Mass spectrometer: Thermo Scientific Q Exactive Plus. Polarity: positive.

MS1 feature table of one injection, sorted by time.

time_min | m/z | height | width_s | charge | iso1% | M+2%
11.21 | 617.3820 | 5.8e5 | 6 | - | - | -
11.21 | 617.1851 | 5.8e5 | 4 | - | - | -
11.21 | 610.3757 | 5.7e5 | 3 | - | - | -
11.21 | 606.1795 | 5.7e5 | 3 | - | - | -
11.21 | 582.1570 | 5.5e5 | 3 | - | - | -
11.21 | 768.4286 | 5.5e5 | 11 | 2 | 64 | -
11.21 | 610.5759 | 5.4e5 | 5 | - | - | -
11.21 | 603.7653 | 5.2e5 | 3 | - | - | -
11.21 | 606.7676 | 5.1e5 | 4 | 1 | 62 | -
11.21 | 449.3367 | 5.0e5 | 4 | - | - | -
11.21 | 598.9671 | 4.7e5 | 3 | - | - | -
11.23 | 557.6635 | 2.7e6 | 4 | 3 | 80 | -
11.23 | 629.3970 | 1.4e6 | 3 | - | - | -
11.23 | 629.5977 | 1.0e6 | 3 | - | - | -
11.23 | 540.6366 | 1.0e6 | 3 | 3 | 60 | -
11.23 | 546.3120 | 1.0e6 | 4 | 3 | 80 | -
11.23 | 551.9875 | 1.0e6 | 4 | 3 | 86 | -
11.23 | 493.2863 | 9.0e5 | 5 | 3 | 62 | -
11.23 | 614.5827 | 9.0e5 | 4 | - | - | -
11.23 | 629.1961 | 8.8e5 | 3 | - | - | -
11.23 | 614.7833 | 8.6e5 | 4 | - | - | -
11.23 | 629.7989 | 7.3e5 | 3 | - | - | -
11.23 | 527.5033 | 6.7e5 | 3 | - | - | -
11.23 | 614.3818 | 6.4e5 | 4 | - | - | -
11.23 | 602.3738 | 6.2e5 | 4 | - | - | -
11.23 | 625.9917 | 6.2e5 | 3 | - | - | -
11.23 | 615.7755 | 6.1e5 | 3 | - | - | -
11.24 | 1135.5516 | 1.4e6 | 5 | 1 | 63 | -
11.24 | 638.2024 | 9.8e5 | 3 | - | - | -
11.24 | 534.8411 | 7.9e5 | 3 | - | - | -
11.24 | 535.0079 | 7.6e5 | 3 | - | - | -
11.24 | 617.4052 | 7.6e5 | 2 | - | - | -
11.24 | 638.0017 | 7.0e5 | 3 | 3 | 83 | -
11.24 | 599.3938 | 6.9e5 | 3 | - | - | -
11.24 | 623.1874 | 6.9e5 | 4 | - | - | -
11.24 | 638.4028 | 6.7e5 | 4 | - | - | -
11.24 | 973.4987 | 6.6e5 | 3 | - | - | -
11.24 | 623.5888 | 6.2e5 | 4 | - | - | -
11.24 | 631.3904 | 4.7e5 | 4 | - | - | -
11.24 | 599.7678 | 4.7e5 | 3 | - | - | -
11.25 | 572.3385 | 2.7e6 | 4 | 3 | 87 | -
11.25 | 513.6372 | 2.4e6 | 4 | 3 | 83 | -
11.25 | 566.6635 | 1.2e6 | 3 | 3 | 84 | -
11.25 | 488.9465 | 1.1e6 | 6 | 3 | 71 | -
11.25 | 502.2865 | 1.1e6 | 4 | 3 | 73 | -
11.25 | 507.9621 | 1.1e6 | 3 | 3 | 72 | -
11.25 | 560.9878 | 1.0e6 | 4 | 3 | 82 | -
11.25 | 623.3881 | 9.2e5 | 4 | - | - | -
11.25 | 647.0075 | 8.2e5 | 3 | - | - | -
11.25 | 542.0112 | 7.4e5 | 3 | 3 | 125 | -
11.25 | 647.2086 | 6.4e5 | 3 | - | - | -
11.25 | 496.6109 | 5.8e5 | 5 | 3 | 89 | -
11.25 | 646.8065 | 5.6e5 | 3 | - | - | -
11.25 | 608.5730 | 4.9e5 | 3 | - | - | -
11.27 | 549.6835 | 9.7e5 | 3 | - | - | -
11.27 | 549.5166 | 9.1e5 | 3 | - | - | -
11.27 | 655.8131 | 8.5e5 | 2 | - | - | -
11.27 | 632.1933 | 7.9e5 | 3 | - | - | -
11.27 | 555.3107 | 7.7e5 | 4 | 3 | 83 | -
11.27 | 632.3947 | 6.7e5 | 3 | - | - | -
11.27 | 631.9926 | 5.6e5 | 4 | - | - | -
11.27 | 532.4900 | 5.0e5 | 2 | - | - | -
11.28 | 442.3369 | 3.8e6 | 10 | 1 | 25 | -
11.28 | 587.0143 | 3.0e6 | 3 | 3 | 83 | -
11.28 | 528.3125 | 2.4e6 | 5 | 3 | 71 | -
11.28 | 503.6219 | 1.4e6 | 5 | 3 | 68 | -
11.28 | 425.3103 | 1.4e6 | 10 | 1 | 22 | -
11.28 | 516.9620 | 1.1e6 | 3 | 3 | 64 | -
11.28 | 557.0217 | 1.1e6 | 2 | - | - | -
11.28 | 581.3387 | 1.1e6 | 4 | 3 | 76 | -
11.28 | 522.6377 | 1.1e6 | 4 | 3 | 60 | -
11.28 | 569.9877 | 9.7e5 | 4 | 3 | 77 | -
11.28 | 556.8546 | 9.1e5 | 3 | - | - | -
11.28 | 575.6633 | 9.1e5 | 4 | 3 | 80 | -
11.28 | 640.9988 | 8.0e5 | 4 | - | - | -
11.28 | 511.2855 | 6.9e5 | 5 | 3 | 83 | -
11.28 | 641.1996 | 6.4e5 | 3 | - | - | -
11.28 | 556.6867 | 6.2e5 | 3 | - | - | -
11.29 | 564.1919 | 9.9e5 | 3 | - | - | -
11.29 | 564.0245 | 6.6e5 | 3 | 3 | 146 | -
11.29 | 650.0045 | 5.2e5 | 3 | - | - | -
11.29 | 649.8038 | 5.2e5 | 3 | - | - | -
11.31 | 601.6897 | 2.5e6 | 3 | 3 | 90 | -
11.31 | 542.9880 | 2.2e6 | 4 | 3 | 82 | -
11.31 | 357.2784 | 1.7e6 | 3 | - | - | -
11.31 | 537.3128 | 1.1e6 | 5 | 3 | 68 | -
11.31 | 578.8673 | 1.0e6 | 2 | - | - | -
11.31 | 571.5295 | 1.0e6 | 3 | - | - | -
11.31 | 531.6374 | 1.0e6 | 4 | 3 | 78 | -
11.31 | 571.6970 | 9.4e5 | 3 | - | - | -
11.31 | 596.0143 | 9.2e5 | 4 | 3 | 109 | -
11.31 | 590.3385 | 8.4e5 | 3 | 3 | 101 | -
11.31 | 584.6634 | 8.3e5 | 4 | 3 | 84 | -
11.31 | 937.3333 | 7.4e5 | 3 | 1 | 57 | -
11.31 | 525.9616 | 7.0e5 | 4 | 3 | 92 | -
11.31 | 348.2742 | 6.3e5 | 4 | - | - | -
11.31 | 469.1707 | 5.2e5 | 6 | - | - | -
11.31 | 559.1845 | 5.0e5 | 3 | - | - | -
11.32 | 518.2976 | 1.5e6 | 5 | 3 | 85 | -
11.32 | 586.2051 | 1.2e6 | 2 | - | - | -
